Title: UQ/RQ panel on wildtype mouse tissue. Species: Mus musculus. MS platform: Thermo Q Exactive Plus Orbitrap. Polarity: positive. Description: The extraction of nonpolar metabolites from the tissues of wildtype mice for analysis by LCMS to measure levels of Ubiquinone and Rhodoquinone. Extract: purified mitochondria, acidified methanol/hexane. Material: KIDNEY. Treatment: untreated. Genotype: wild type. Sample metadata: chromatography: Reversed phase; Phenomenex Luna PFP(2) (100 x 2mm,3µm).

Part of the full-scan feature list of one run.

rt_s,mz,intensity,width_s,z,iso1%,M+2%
614,777.010,4.1e4,5,-,-,-
614,905.613,1.1e5,3,-,-,-
614,759.426,4.9e4,2,-,-,-
614,908.539,5.1e4,1,-,-,-
614,862.555,6.2e4,3,-,-,-
614,802.478,1.3e5,3,-,-,-
614,728.524,4.0e4,13,-,-,-
614,874.491,3.8e4,2,-,-,-
614,817.550,8.9e4,1,-,-,-
615,817.565,9.1e4,2,-,-,-
615,850.478,4.5e4,1,-,-,-
615,881.759,4.1e4,3,-,-,-
615,797.520,8.7e4,6,-,-,-
615,840.572,7.0e4,15,-,-,-
615,740.799,1.8e5,44,-,-,-
615,926.529,5.2e4,4,-,-,-
615,736.548,4.8e4,4,-,-,-
615,822.448,4.3e4,2,-,-,-
615,789.004,3.9e4,4,-,-,-
615,817.556,9.0e4,1,-,-,-
615,740.169,6.5e4,27,-,-,-
615,883.775,4.5e4,5,-,-,-
615,870.556,4.1e4,2,-,-,-
615,824.597,5.9e4,2,-,-,-
615,747.513,4.4e4,1,-,-,-
615,804.996,4.0e4,2,-,-,-
616,746.516,5.6e4,1,-,-,-
616,820.444,4.9e4,1,1,67,-
616,912.565,4.9e4,6,-,-,-
616,759.438,3.9e4,4,-,-,-
616,790.232,8.3e4,1,-,-,-
616,890.598,6.2e4,4,-,-,-
616,906.594,5.8e4,2,-,-,-
616,839.560,5.5e4,9,-,-,-
616,786.017,4.0e4,4,-,-,-
616,844.455,5.5e4,1,-,-,-
616,859.775,4.0e4,18,-,-,-
616,866.448,3.8e4,3,-,-,-
616,900.568,8.1e4,1,-,-,-
616,939.464,3.9e4,2,-,-,-
616,905.582,1.1e5,16,-,-,-
616,741.801,7.8e4,39,-,-,-
616,829.505,5.1e4,1,-,-,-
617,830.511,4.9e4,2,-,-,-
617,702.554,4.3e4,3,-,-,-
617,802.484,1.2e5,5,-,-,-
617,748.310,6.1e4,2,-,-,-
617,873.722,4.8e4,5,-,-,-
617,942.489,3.8e4,2,-,-,-
617,759.999,4.6e4,10,-,-,-
617,828.476,1.1e5,4,-,-,-
617,907.527,9.8e4,1,-,-,-
617,848.610,6.7e4,13,-,-,-
617,829.493,4.9e4,1,-,-,-
617,927.536,4.2e4,1,-,-,-
617,805.998,4.6e4,1,-,-,-
617,783.995,4.9e4,3,-,-,-
617,740.248,1.9e5,35,1,41,-
617,764.232,1.0e5,3,-,-,-
617,803.469,6.9e4,1,-,-,-
617,824.590,6.5e4,8,-,-,-
617,850.474,4.4e4,1,-,-,-
617,817.559,9.9e4,3,-,-,-
617,748.247,7.2e4,2,-,-,-
618,900.554,7.9e4,9,-,-,-
618,818.575,6.5e4,15,-,-,-
618,862.551,6.7e4,2,-,-,-
618,858.518,6.5e4,4,-,-,-
618,869.550,6.4e4,30,-,-,-
618,844.464,4.7e4,3,-,-,-
618,863.570,4.0e4,1,-,-,-
618,736.558,4.1e4,2,-,-,-
618,797.520,1.2e5,3,-,-,-
618,903.571,6.5e4,36,-,-,-
618,740.877,6.1e4,4,-,-,-
618,845.536,4.8e4,1,-,-,-
618,906.596,4.7e4,1,-,-,-
619,872.718,7.7e4,16,-,-,-
619,791.018,4.3e4,2,-,-,-
619,800.631,8.0e4,9,-,-,-
619,926.520,4.4e4,2,-,-,-
619,829.496,5.1e4,1,-,-,-
619,882.511,7.3e4,6,-,-,-
619,866.455,4.0e4,2,-,-,-
619,801.698,8.7e4,1,-,-,-
619,803.484,6.7e4,5,-,-,-
619,746.514,5.6e4,6,-,-,-
619,797.004,5.3e4,4,-,-,-
619,795.035,3.9e4,1,-,-,-
619,864.579,3.9e4,1,-,-,-
619,761.470,5.1e4,1,-,-,-
619,763.613,6.1e4,1,-,-,-
620,740.742,1.4e5,23,-,-,-
620,797.528,1.1e5,1,-,-,-
620,817.568,8.6e4,1,-,-,-
620,691.509,7.5e4,18,-,-,-
620,766.763,7.4e4,3,-,-,-
620,820.453,5.0e4,2,-,-,-
620,732.556,5.2e4,5,-,-,-
620,702.562,3.9e4,2,-,-,-
